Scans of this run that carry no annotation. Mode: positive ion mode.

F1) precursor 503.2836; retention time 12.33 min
• '111.119','13'
• '134.020','15'
• '137.021','15'
• '158.967','15'
• '162.051','29'
• '162.080','18'
• '163.000','20'
• '184.890','19'
• '226.188','18'
• '351.175','17'
• '356.181','13'
• '457.275','25'
• '501.360','14'
• '503.284','100'

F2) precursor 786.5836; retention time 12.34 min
• '174.929','13'
• '177.070','18'
• '177.118','13'
• '226.950','32'
• '242.936','14'
• '247.156','15'
• '340.799','15'
• '341.027','16'
• '426.954','13'
• '442.978','14'
• '453.957','13'
• '582.761','13'
• '784.570','33'
• '786.583','100'

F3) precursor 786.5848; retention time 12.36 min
• '203.130','13'
• '204.141','17'
• '226.950','40'
• '242.289','17'
• '242.936','14'
• '264.178','15'
• '308.937','13'
• '312.034','27'
• '337.151','15'
• '393.032','14'
• '513.981','15'
• '728.706','13'
• '784.575','24'
• '786.581','100'

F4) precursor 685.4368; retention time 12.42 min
• '200.120','47'
• '200.951','43'
• '216.924','95'
• '223.054','44'
• '226.953','93'
• '241.075','92'
• '256.160','44'
• '343.164','42'
• '353.121','55'
• '359.924','41'
• '465.249','67'
• '577.387','85'
• '683.433','78'
• '685.438','100'

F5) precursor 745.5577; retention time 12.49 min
• '95.086','11'
• '195.003','14'
• '206.900','10'
• '240.970','10'
• '505.308','9'
• '576.516','10'
• '601.520','10'
• '607.356','9'
• '631.050','9'
• '634.427','13'
• '700.503','9'
• '743.275','10'
• '743.518','10'
• '745.562','100'

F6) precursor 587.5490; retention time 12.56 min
• '158.964','11'
• '176.063','11'
• '200.951','11'
• '216.919','16'
• '226.956','11'
• '246.007','11'
• '276.152','11'
• '333.001','11'
• '333.161','11'
• '365.215','14'
• '413.291','11'
• '460.334','13'
• '585.513','12'
• '587.549','100'

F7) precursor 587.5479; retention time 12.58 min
• '90.975','19'
• '158.962','14'
• '176.068','13'
• '185.124','9'
• '216.923','14'
• '222.970','10'
• '234.938','10'
• '295.201','9'
• '317.061','11'
• '325.097','9'
• '382.969','10'
• '530.435','10'
• '585.544','10'
• '587.550','100'

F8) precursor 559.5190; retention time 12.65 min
• '162.052','12'
• '165.132','11'
• '190.896','12'
• '215.165','14'
• '216.923','21'
• '226.951','25'
• '226.994','15'
• '230.982','11'
• '298.024','12'
• '390.815','12'
• '422.000','11'
• '515.322','24'
• '557.250','13'
• '559.523','100'

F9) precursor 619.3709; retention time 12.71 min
• '90.974','25'
• '117.094','15'
• '158.966','18'
• '184.885','21'
• '185.149','14'
• '200.970','15'
• '288.151','13'
• '300.965','13'
• '354.043','16'
• '561.509','14'
• '616.583','14'
• '616.652','16'
• '617.460','19'
• '619.370','100'

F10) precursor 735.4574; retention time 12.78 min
• '90.983','21'
• '176.064','20'
• '214.236','25'
• '214.999','15'
• '217.012','18'
• '226.954','62'
• '294.943','30'
• '391.263','20'
• '452.896','23'
• '539.334','19'
• '596.993','16'
• '727.520','21'
• '733.487','29'
• '735.462','100'

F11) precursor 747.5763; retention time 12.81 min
• '195.005','18'
• '307.884','18'
• '323.720','15'
• '447.286','17'
• '523.346','15'
• '537.396','24'
• '538.309','13'
• '619.533','14'
• '635.453','15'
• '745.164','13'
• '745.283','15'
• '745.489','14'
• '745.556','52'
• '747.576','100'

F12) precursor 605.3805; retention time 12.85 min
• '213.096','12'
• '283.270','12'
• '334.246','10'
• '351.229','11'
• '369.201','14'
• '458.307','14'
• '475.301','10'
• '521.193','15'
• '537.394','100'
• '538.396','24'
• '539.397','16'
• '567.404','13'
• '603.404','51'
• '605.381','9'

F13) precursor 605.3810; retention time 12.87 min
• '173.077','12'
• '303.261','10'
• '329.218','13'
• '369.206','11'
• '403.250','13'
• '513.364','12'
• '537.395','100'
• '538.396','61'
• '538.564','11'
• '539.012','12'
• '539.394','20'
• '543.387','13'
• '562.397','16'
• '603.403','86'

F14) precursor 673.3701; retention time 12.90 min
• '87.048','10'
• '241.105','7'
• '286.189','10'
• '301.205','7'
• '394.244','13'
• '450.735','10'
• '537.394','100'
• '537.491','7'
• '538.399','8'
• '539.410','7'
• '641.398','7'
• '669.525','8'
• '670.452','8'
• '670.956','8'

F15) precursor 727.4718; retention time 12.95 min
• '87.044','9'
• '208.893','8'
• '216.920','8'
• '223.151','10'
• '427.013','8'
• '465.339','8'
• '585.888','9'
• '594.470','7'
• '657.991','9'
• '685.433','100'
• '686.437','62'
• '689.448','7'
• '689.526','7'
• '727.464','27'

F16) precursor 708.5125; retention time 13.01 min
• '190.118','17'
• '200.949','13'
• '231.024','10'
• '236.996','12'
• '439.190','10'
• '495.271','22'
• '551.327','100'
• '552.334','11'
• '607.396','77'
• '607.460','11'
• '608.398','52'
• '663.455','61'
• '664.454','29'
• '708.511','10'

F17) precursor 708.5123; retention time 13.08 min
• '439.203','6'
• '440.211','5'
• '495.266','55'
• '496.273','17'
• '551.329','100'
• '552.333','31'
• '553.337','9'
• '607.391','83'
• '608.395','32'
• '609.395','9'
• '610.391','4'
• '663.455','71'
• '664.458','30'
• '665.463','20'

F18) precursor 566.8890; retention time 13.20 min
• '90.977','18'
• '140.963','7'
• '150.130','7'
• '150.972','7'
• '158.964','62'
• '159.966','10'
• '175.031','7'
• '226.953','100'
• '227.954','15'
• '231.882','7'
• '280.870','8'
• '283.267','10'
• '458.473','8'
• '550.378','7'

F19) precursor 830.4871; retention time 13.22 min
• '166.103','12'
• '216.935','23'
• '218.921','27'
• '226.950','31'
• '352.898','27'
• '362.923','17'
• '420.885','23'
• '430.917','19'
• '556.865','20'
• '692.841','17'
• '762.335','21'
• '762.498','100'
• '763.503','40'
• '764.515','20'

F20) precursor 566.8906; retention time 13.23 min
• '90.982','15'
• '97.923','9'
• '123.144','8'
• '158.965','45'
• '161.203','6'
• '174.939','6'
• '176.974','10'
• '226.951','100'
• '227.959','7'
• '228.947','9'
• '348.929','7'
• '380.155','7'
• '453.429','8'
• '524.346','6'

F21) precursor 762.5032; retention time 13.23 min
• '158.965','6'
• '184.075','18'
• '216.922','16'
• '226.952','49'
• '301.213','8'
• '352.898','9'
• '362.932','6'
• '422.883','10'
• '430.921','7'
• '480.251','8'
• '484.290','7'
• '506.264','7'
• '719.457','6'
• '762.503','100'

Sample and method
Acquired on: maXis
This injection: run type: blank
Dataset: CF Strains Todd Hewitt Agar
MassIVE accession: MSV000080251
